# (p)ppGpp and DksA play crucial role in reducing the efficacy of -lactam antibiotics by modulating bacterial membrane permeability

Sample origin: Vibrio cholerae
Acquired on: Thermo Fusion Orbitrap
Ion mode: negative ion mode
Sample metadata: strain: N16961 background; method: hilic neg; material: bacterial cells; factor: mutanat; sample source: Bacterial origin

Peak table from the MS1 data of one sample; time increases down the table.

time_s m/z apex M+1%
319 618.4458 7.3e3 -
319 298.7570 7.0e3 -
319 230.0469 6.8e3 -
319 292.8378 6.4e3 -
319 372.6896 6.1e3 -
319 316.7281 5.8e3 -
319 240.7983 5.6e3 -
319 228.9079 5.1e3 -
319 127.0147 4.9e3 -
321 328.1074 3.8e4 -
321 201.8020 3.0e4 -
321 217.1194 7.0e3 -
321 372.9439 6.0e3 -
322 91.0035 2.2e4 -
322 299.0111 1.2e4 -
322 253.0931 8.8e3 -
322 391.0212 7.7e3 -
322 213.1497 6.4e3 -
322 375.2754 5.6e3 -
324 232.9755 2.3e4 -
324 358.1985 1.7e4 -
324 227.0329 1.6e4 -
324 236.9714 1.3e4 -
324 150.0018 1.1e4 -
324 297.0829 8.6e3 -
324 318.0963 7.3e3 -
324 188.9717 6.6e3 -
326 242.0519 5.1e4 9
326 172.9622 3.5e4 -
326 190.9332 3.3e4 -
326 268.9707 2.9e4 -
326 275.8453 2.9e4 -
326 277.8424 2.5e4 -
326 198.9650 1.9e4 -
326 262.8690 1.7e4 -
326 150.9803 1.5e4 -
326 300.8249 1.3e4 -
326 264.8661 1.3e4 -
326 226.8922 1.1e4 -
326 302.8220 1.0e4 -
326 376.7547 9.2e3 -
326 374.7574 9.2e3 -
326 174.9593 8.5e3 -
326 324.8693 8.5e3 -
326 660.6258 5.9e3 -
326 236.9210 5.3e3 -
328 212.9809 3.6e4 -
328 218.0669 2.2e4 -
328 500.6579 1.5e4 52
328 958.5190 1.4e4 162
328 187.1088 1.1e4 -
328 197.0068 1.1e4 -
328 924.9892 6.3e3 -
328 243.0181 5.7e3 -
328 400.7994 5.4e3 -
329 202.9874 4.7e4 -
329 237.0915 4.3e4 -
329 326.1095 3.3e4 -
329 276.9886 1.8e4 -
329 477.1729 1.2e4 -
329 190.0043 1.1e4 -
329 187.0098 1.1e4 -
329 326.1458 1.1e4 -
329 189.0880 1.0e4 -
329 219.9785 7.3e3 -
329 215.0719 6.4e3 -
329 358.7389 6.1e3 -
329 169.8769 5.4e3 -
331 146.0821 5.8e4 -
331 87.0086 4.3e4 -
331 214.0488 3.2e4 -
331 296.1352 3.0e4 -
331 134.9432 2.5e4 -
331 85.0293 2.2e4 -
331 149.0454 1.8e4 -
331 222.0619 1.6e4 -
331 367.1054 1.5e4 -
331 280.8117 1.5e4 -
331 282.8090 1.3e4 -
331 509.6626 1.1e4 -
331 410.9870 1.0e4 -
331 95.0137 8.7e3 -
331 206.8791 8.7e3 -
331 424.0317 8.6e3 -
331 198.0748 8.0e3 -
331 244.0231 7.9e3 -
331 238.9941 7.8e3 -
331 226.9367 6.3e3 -
331 220.9960 5.7e3 -
331 264.8378 5.5e3 -
331 159.9922 5.5e3 -
331 224.9783 4.9e3 -
333 253.9993 5.3e4 -
333 131.0348 5.2e4 -
333 359.1197 4.2e4 -
333 216.0514 2.6e4 -
333 337.0545 2.2e4 -
333 200.0565 1.8e4 -
333 255.9964 1.8e4 -
333 364.8952 1.7e4 -
333 362.8982 1.6e4 -
333 304.8563 1.4e4 -
333 230.9235 1.4e4 -
333 159.0298 1.4e4 -
333 313.0100 1.2e4 -
333 306.8534 1.2e4 -
333 125.0243 1.2e4 -
333 288.9656 1.2e4 -
333 327.9320 1.2e4 -
333 200.0331 1.1e4 -
333 727.3819 1.1e4 87
333 338.9294 9.9e3 -
333 260.9804 9.3e3 -
333 323.0388 9.0e3 -
333 258.9824 8.9e3 -
333 329.9291 8.4e3 -
333 386.9426 8.3e3 -
333 352.9452 8.3e3 -
333 138.9705 7.7e3 -
333 388.9399 7.7e3 -
333 356.7415 7.7e3 -
333 925.4913 7.1e3 -
333 324.9138 6.7e3 -
333 208.8761 6.5e3 -
333 401.8647 6.5e3 -
333 298.9110 6.2e3 -
333 288.8822 6.2e3 -
333 351.9764 6.1e3 -
333 380.7863 6.1e3 -
333 269.0881 5.8e3 -
333 238.0253 5.8e3 -
333 253.0567 5.7e3 -
333 265.1482 5.3e3 -
333 83.0136 5.2e3 -
333 412.8620 5.2e3 -
333 402.8336 5.1e3 -
333 340.7675 4.9e3 -
335 278.0438 3.5e4 -
335 234.9759 3.1e4 -
335 205.0830 2.2e4 -
335 339.1411 1.8e4 -
335 240.9524 1.5e4 -
335 254.9681 1.5e4 -
335 264.0281 1.3e4 -
335 218.0224 1.0e4 -
335 277.0333 1.0e4 -
335 136.8630 1.0e4 -
335 167.8775 8.8e3 -
335 216.9079 8.4e3 -
335 290.9627 8.2e3 -
335 403.8618 7.4e3 -
335 244.1304 6.9e3 -
335 171.0661 6.8e3 -
335 262.0699 6.3e3 -
335 330.8981 5.8e3 -
335 366.8926 5.5e3 -
335 124.0402 5.4e3 -
335 435.0316 5.2e3 -
337 121.0293 6.1e4 -
337 195.0510 2.8e4 -
337 213.0173 1.5e4 -
337 328.9007 1.2e4 -
337 314.8850 1.2e4 -
337 203.0561 1.1e4 -
337 213.1246 1.0e4 -
337 261.9788 8.5e3 -
337 284.8063 7.8e3 -
337 316.8825 6.4e3 -
337 252.9888 5.7e3 -
338 392.9086 2.2e4 -
338 344.1829 2.2e4 -
338 343.0203 2.1e4 -
338 201.8021 2.0e4 -
338 320.9732 1.9e4 -
338 192.9586 1.8e4 -
338 468.8381 1.7e4 -
338 394.9058 1.6e4 -
338 203.1037 1.3e4 -
338 212.0332 1.1e4 -
338 170.0458 9.5e3 -
338 416.9532 7.3e3 -
338 314.9803 6.4e3 -
338 203.0230 6.0e3 -
338 128.0715 5.4e3 -
338 194.9557 5.3e3 -
338 158.0821 5.2e3 -
340 188.0564 5.7e4 -
340 201.0255 3.8e4 -
340 179.0381 1.6e4 -
340 199.1340 7.7e3 -
340 327.0465 7.7e3 -
340 256.1556 7.5e3 -
340 214.9600 7.3e3 -
340 218.9598 5.4e3 -
342 133.0309 1.2e4 -
342 169.0869 7.5e3 -
342 238.9577 5.2e3 -
344 244.9028 5.3e4 -
344 268.9473 3.9e4 -
344 318.8354 3.3e4 -
344 289.0179 2.6e4 -
344 320.8327 2.4e4 -
344 342.9477 2.2e4 -
344 228.9288 2.1e4 -
344 246.9000 2.0e4 -
344 72.9929 1.9e4 -
344 394.7653 1.7e4 -
344 254.9317 1.7e4 -
344 244.0828 1.4e4 -
344 342.8799 1.3e4 -
344 468.6978 1.3e4 -
344 252.9734 1.2e4 -
344 132.9940 1.2e4 -
344 190.9728 1.1e4 -
344 374.2452 1.1e4 -
344 661.7876 1.0e4 66
344 208.9440 9.3e3 -
344 378.7903 9.2e3 -
344 418.8101 9.1e3 -
344 492.8104 8.2e3 -
344 344.8774 7.8e3 -
344 376.7941 7.3e3 -
344 322.8302 5.9e3 -
344 526.6566 5.8e3 -
344 173.0930 5.3e3 -
344 233.9659 5.2e3 -
344 326.9061 5.2e3 -
344 230.9261 5.2e3 -
344 209.0667 5.2e3 -
345 206.9468 2.3e4 -
345 392.7681 1.7e4 -
345 302.8616 1.7e4 -
345 366.9243 9.4e3 -
345 530.7661 9.0e3 -
345 396.7627 8.7e3 -
345 452.7239 7.7e3 -
345 454.7211 6.7e3 -
345 416.8124 6.7e3 -
345 470.6955 5.9e3 -
345 183.1026 5.4e3 -
345 604.7860 5.3e3 -
347 185.0455 1.6e4 -
347 141.0556 1.6e4 -
347 97.0657 1.1e4 -
347 173.0818 8.6e3 -
347 262.8456 7.2e3 -
347 277.0865 6.4e3 -
347 296.9188 5.2e3 -
347 112.0402 5.1e3 -
347 128.0044 4.9e3 -
349 199.8050 4.8e4 -
349 261.0552 3.0e4 -
349 215.9368 2.0e4 -
349 295.0339 1.7e4 -
349 132.9943 1.6e4 -
349 368.9665 1.4e4 -
349 331.0107 1.4e4 -
349 158.9950 1.3e4 -
349 239.0676 1.1e4 -
349 155.8655 6.3e3 -
349 202.0265 6.0e3 -
349 123.0086 5.8e3 -
349 316.7282 4.9e3 -
351 98.9667 3.6e4 -
351 188.9362 2.6e4 -
351 212.9807 2.0e4 -
351 145.0505 1.8e4 -
351 145.0869 1.1e4 -
351 616.2950 8.9e3 -
351 238.8011 8.1e3 -
351 310.9346 6.7e3 -
351 159.0661 6.0e3 -
351 388.6635 5.9e3 -
351 320.7470 5.7e3 -
351 298.7569 5.2e3 -
352 157.9941 6.0e4 -
352 192.0877 4.1e4 -
352 116.9723 3.3e4 -
352 354.9940 2.9e4 -
352 434.2663 1.2e4 -
352 346.1622 1.1e4 -
352 118.9693 1.0e4 -
352 174.9924 9.9e3 -
352 330.1673 9.6e3 -
352 240.7982 8.8e3 -
352 169.8772 8.0e3 -
352 338.7754 7.0e3 -
352 254.8848 6.0e3 -
352 143.9155 5.1e3 -
354 588.2533 4.7e4 66
354 188.0564 4.7e4 -
354 784.1504 3.7e4 37
354 205.0831 1.8e4 -
354 270.8588 1.2e4 -
354 294.9032 1.0e4 -
354 344.7913 9.2e3 -
354 246.8143 9.0e3 -
354 103.0399 8.7e3 -
354 286.8901 8.6e3 -
354 346.7887 7.6e3 -
354 368.8359 6.5e3 -
354 322.7441 6.0e3 -
354 248.8115 5.7e3 -
354 134.9255 5.7e3 -
356 156.0302 2.1e4 -
356 403.5559 2.0e4 -
356 425.5690 1.9e4 -
356 130.0509 1.3e4 -
356 189.0881 1.0e4 -
356 418.5613 9.6e3 -
356 127.0399 5.7e3 -
358 383.0524 6.0e4 -
358 219.9785 5.4e4 -
358 281.9789 3.8e4 -
358 404.9877 2.3e4 -
358 221.9756 2.2e4 -
358 302.0502 2.2e4 -
358 804.0644 1.8e4 -
358 266.0050 1.4e4 -
358 539.2659 1.0e4 -
358 204.0046 9.5e3 -
358 448.2026 9.2e3 -
358 215.0099 6.4e3 -
360 406.9669 5.8e4 -
360 234.0620 5.6e4 -
360 716.0519 5.5e4 -
360 243.0624 4.8e4 -
360 72.9929 4.5e4 -
360 218.0670 4.3e4 -
360 352.9972 4.2e4 -
360 739.0302 4.2e4 -
360 228.0489 3.9e4 -
360 766.1082 3.7e4 -
360 701.0738 3.5e4 -
360 163.0248 3.1e4 -
360 390.9931 3.1e4 -
360 500.0904 3.0e4 -
360 264.9660 2.7e4 -
360 200.0565 2.7e4 -
360 399.0465 2.6e4 -
360 518.0621 2.5e4 -
360 133.4231 2.5e4 -
360 316.1515 2.4e4 -
360 195.0510 2.3e4 -
360 230.0074 2.1e4 -
360 337.0633 1.5e4 -
360 189.0404 1.4e4 -
360 316.0803 1.4e4 -
360 743.0748 1.3e4 -
360 245.0781 1.1e4 -
360 332.1465 1.1e4 -
360 160.0250 9.6e3 -
360 373.1730 7.2e3 -
360 359.1575 6.8e3 -
361 791.0842 5.7e4 -
361 146.5157 5.3e4 -
361 146.0271 4.2e4 -
361 230.0671 3.7e4 -
361 191.0674 3.5e4 -
361 829.0398 3.2e4 -
361 244.0139 2.9e4 -
361 278.0883 2.8e4 -
361 317.0992 2.6e4 -
361 132.6068 2.5e4 -
361 378.0980 2.4e4 -
361 261.9869 2.2e4 -
361 274.0572 2.2e4 -
361 132.9962 2.1e4 -
361 136.9644 2.1e4 -
361 149.0088 1.9e4 -
361 129.0323 1.9e4 -
361 114.0559 1.8e4 -
361 373.1005 1.7e4 -
361 125.8991 1.7e4 -
361 118.0506 1.7e4 -
361 628.0569 1.5e4 -
361 185.9999 1.4e4 -
361 136.8617 1.3e4 -
361 260.0778 1.3e4 -
361 318.1310 1.2e4 -
361 128.0171 1.1e4 -
361 132.9242 1.0e4 -
361 344.0332 1.0e4 -
361 422.5295 8.0e3 -
361 596.0211 7.9e3 -
361 102.0431 6.4e3 -
363 123.9020 4.8e4 -
363 246.0621 4.1e4 -
363 294.0833 3.5e4 -
363 319.9253 3.1e4 -
363 523.1686 2.9e4 -
363 136.8630 2.6e4 -
363 389.0793 2.5e4 -
363 308.0990 2.4e4 -
363 321.0496 2.4e4 -
363 539.0094 2.3e4 -
363 210.9918 1.9e4 -
363 588.0756 1.4e4 -
363 304.9142 1.3e4 -
363 351.9977 1.2e4 -
